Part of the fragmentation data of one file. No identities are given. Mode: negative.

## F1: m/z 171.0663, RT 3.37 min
171.066 (100)

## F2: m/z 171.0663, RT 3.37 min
127.077 (100), 171.066 (69)

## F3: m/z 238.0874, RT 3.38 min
238.087 (100)

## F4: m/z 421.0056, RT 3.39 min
421.006 (100), 202.079 (4)

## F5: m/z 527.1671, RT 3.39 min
238.087 (100), 527.167 (44), 239.091 (19)

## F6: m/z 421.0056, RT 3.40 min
421.006 (100)

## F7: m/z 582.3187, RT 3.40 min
582.319 (100)

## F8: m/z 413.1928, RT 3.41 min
413.193 (100), 301.141 (3)

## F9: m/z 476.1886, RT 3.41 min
413.193 (100), 414.196 (22), 476.189 (14), 415.198 (3)

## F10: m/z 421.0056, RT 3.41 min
421.006 (100), 202.079 (6)

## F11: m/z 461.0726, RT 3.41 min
461.073 (100), 300.027 (11)

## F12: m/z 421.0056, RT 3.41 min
421.006 (100), 202.079 (5)

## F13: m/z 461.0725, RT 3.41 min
461.072 (100)

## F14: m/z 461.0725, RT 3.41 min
461.073 (100), 300.028 (20)

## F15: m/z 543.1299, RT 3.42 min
543.130 (100)

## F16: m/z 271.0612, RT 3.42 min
271.061 (100)

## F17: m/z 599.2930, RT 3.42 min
599.295 (100), 301.140 (36), 129.067 (21), 171.077 (15)

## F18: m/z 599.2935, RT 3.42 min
129.067 (100), 301.141 (76), 599.295 (51), 171.078 (35)

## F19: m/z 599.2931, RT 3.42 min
599.295 (100), 301.141 (30), 129.067 (19), 171.078 (14), 315.156 (11), 185.093 (9), 189.088 (9), 202.079 (8)

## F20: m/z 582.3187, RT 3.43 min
582.319 (100), 496.245 (48), 123.009 (40), 513.248 (28), 209.082 (22), 427.174 (18), 304.166 (16), 301.141 (14)

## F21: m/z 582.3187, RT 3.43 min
496.246 (100), 582.319 (97), 123.009 (60), 304.167 (57), 513.248 (47), 427.175 (39), 437.196 (27)

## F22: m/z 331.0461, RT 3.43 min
331.046 (100)

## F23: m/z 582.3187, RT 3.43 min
582.319 (100), 209.082 (23), 513.249 (22), 123.009 (12)

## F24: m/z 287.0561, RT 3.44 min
287.056 (100)

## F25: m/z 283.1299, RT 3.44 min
283.130 (100)

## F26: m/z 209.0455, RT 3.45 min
209.046 (100), 207.051 (56)

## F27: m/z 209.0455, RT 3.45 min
165.056 (100), 121.066 (61), 209.045 (52)

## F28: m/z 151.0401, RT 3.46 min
151.040 (100), 149.046 (25)

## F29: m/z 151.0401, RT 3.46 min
151.040 (100), 109.030 (6)

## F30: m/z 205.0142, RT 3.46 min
205.014 (100)

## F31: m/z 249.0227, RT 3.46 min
249.023 (100), 245.045 (21)

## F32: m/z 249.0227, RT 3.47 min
249.022 (100), 108.022 (61)

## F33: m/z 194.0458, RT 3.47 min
150.056 (100), 179.031 (33), 106.066 (32)

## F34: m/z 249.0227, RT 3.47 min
249.022 (100), 181.051 (27)

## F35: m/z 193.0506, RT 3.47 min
193.051 (100), 124.017 (22)

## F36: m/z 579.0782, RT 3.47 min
579.078 (100)

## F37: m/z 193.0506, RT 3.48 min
193.051 (100), 191.056 (1)

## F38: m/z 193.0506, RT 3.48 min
193.051 (100), 178.028 (21)

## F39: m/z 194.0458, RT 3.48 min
194.049 (100), 150.056 (50)

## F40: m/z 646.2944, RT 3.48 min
202.079 (100), 203.081 (14)

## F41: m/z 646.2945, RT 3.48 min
646.294 (100), 202.079 (13), 583.298 (3), 301.140 (3)

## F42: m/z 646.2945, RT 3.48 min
646.294 (100), 202.079 (19)

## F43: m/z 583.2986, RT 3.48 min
583.299 (100)

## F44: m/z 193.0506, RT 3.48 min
193.051 (100), 124.017 (16)

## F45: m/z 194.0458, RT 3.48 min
193.051 (100), 194.046 (58), 194.054 (12)

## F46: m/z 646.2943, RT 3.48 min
646.295 (100)

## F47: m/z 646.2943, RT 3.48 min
646.295 (100)

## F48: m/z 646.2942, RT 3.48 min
646.294 (100), 202.079 (18)

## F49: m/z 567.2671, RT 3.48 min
567.267 (100)

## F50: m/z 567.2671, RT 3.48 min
567.267 (100), 283.130 (56), 171.078 (33), 129.067 (32), 111.045 (24)

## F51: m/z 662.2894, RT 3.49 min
662.289 (100), 301.141 (69), 599.293 (53), 202.079 (32), 171.078 (6)

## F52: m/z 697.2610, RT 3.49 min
96.960 (100), 202.079 (2)

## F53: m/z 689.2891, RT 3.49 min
88.988 (100), 202.079 (6)

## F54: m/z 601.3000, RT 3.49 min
599.294 (100), 601.300 (7)

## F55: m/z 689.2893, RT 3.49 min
88.988 (100), 202.079 (10)

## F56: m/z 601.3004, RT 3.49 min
227.093 (100), 301.141 (70), 532.207 (62), 302.144 (50), 303.146 (43)

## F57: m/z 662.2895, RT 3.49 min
662.289 (100), 301.141 (57), 599.293 (46), 202.079 (33)

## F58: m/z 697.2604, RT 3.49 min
96.960 (100), 697.260 (10), 202.079 (2)

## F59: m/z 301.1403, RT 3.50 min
301.140 (100)

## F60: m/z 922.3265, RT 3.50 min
599.294 (100), 662.289 (67), 600.297 (32), 663.292 (21), 635.270 (15), 601.300 (7), 664.295 (5), 637.267 (5), 636.274 (4), 922.327 (4), 697.261 (3), 689.289 (2)

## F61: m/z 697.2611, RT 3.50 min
599.294 (100), 662.289 (67), 600.297 (32), 663.292 (21), 635.270 (15), 601.299 (7), 664.295 (5), 637.267 (5), 636.274 (4), 697.261 (3), 689.289 (2)

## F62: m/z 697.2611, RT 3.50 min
96.960 (100), 697.260 (12), 202.079 (3)

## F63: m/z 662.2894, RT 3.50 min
662.289 (100), 301.141 (65), 599.293 (48)

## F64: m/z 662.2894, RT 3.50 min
662.289 (100), 301.141 (59)

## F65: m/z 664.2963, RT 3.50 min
664.296 (100), 601.300 (50), 301.140 (32), 302.144 (27), 202.079 (22), 303.146 (22)

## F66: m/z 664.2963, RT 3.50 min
664.299 (100), 601.305 (52), 202.079 (25), 301.140 (21), 302.143 (13), 303.147 (12)

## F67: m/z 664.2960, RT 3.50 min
599.294 (100), 662.289 (60), 600.297 (31), 279.996 (25), 635.270 (21), 181.072 (21), 202.079 (18), 583.299 (8), 601.300 (7), 637.267 (7), 636.273 (7), 580.146 (6), 664.295 (5), 646.294 (5)

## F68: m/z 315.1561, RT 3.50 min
315.156 (100)

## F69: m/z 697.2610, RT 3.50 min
96.960 (100), 202.079 (4)

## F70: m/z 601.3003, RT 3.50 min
129.067 (100), 301.141 (87), 171.078 (61), 202.079 (53), 189.088 (41), 302.144 (40), 303.146 (40), 99.045 (26)

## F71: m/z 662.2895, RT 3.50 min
662.289 (100), 301.140 (61), 599.293 (44), 202.079 (23)

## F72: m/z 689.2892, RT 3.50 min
88.988 (100), 689.289 (7), 202.079 (6), 301.141 (4), 599.294 (4)

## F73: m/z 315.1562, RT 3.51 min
243.171 (100), 315.156 (56)

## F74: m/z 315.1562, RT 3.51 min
315.156 (100)

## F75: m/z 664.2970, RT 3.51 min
202.079 (100), 301.141 (77), 302.144 (60), 303.146 (51)

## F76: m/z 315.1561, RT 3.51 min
255.066 (100)

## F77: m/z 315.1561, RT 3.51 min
243.171 (100)

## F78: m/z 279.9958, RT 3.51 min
279.996 (100), 171.984 (27), 108.022 (23), 79.957 (19), 251.002 (14), 248.015 (13)

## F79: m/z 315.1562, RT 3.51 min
315.156 (100)

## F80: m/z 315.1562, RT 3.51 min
243.172 (100), 315.156 (65)

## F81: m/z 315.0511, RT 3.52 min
315.051 (100)

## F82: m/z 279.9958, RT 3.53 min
279.996 (100)

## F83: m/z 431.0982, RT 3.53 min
431.098 (100)

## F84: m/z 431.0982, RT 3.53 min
387.108 (100), 431.098 (90)

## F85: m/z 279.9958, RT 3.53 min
279.996 (100), 202.079 (6), 248.015 (5), 262.044 (5), 171.984 (4)

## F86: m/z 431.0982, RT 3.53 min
431.098 (100), 387.108 (35)

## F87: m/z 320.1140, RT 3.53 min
320.114 (100)

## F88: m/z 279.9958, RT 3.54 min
279.996 (100), 202.079 (6), 262.044 (5), 248.015 (4), 171.984 (4)

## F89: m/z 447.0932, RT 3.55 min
447.093 (100)

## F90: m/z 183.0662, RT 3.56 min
139.077 (100), 183.070 (12)

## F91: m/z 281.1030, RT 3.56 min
281.103 (100)
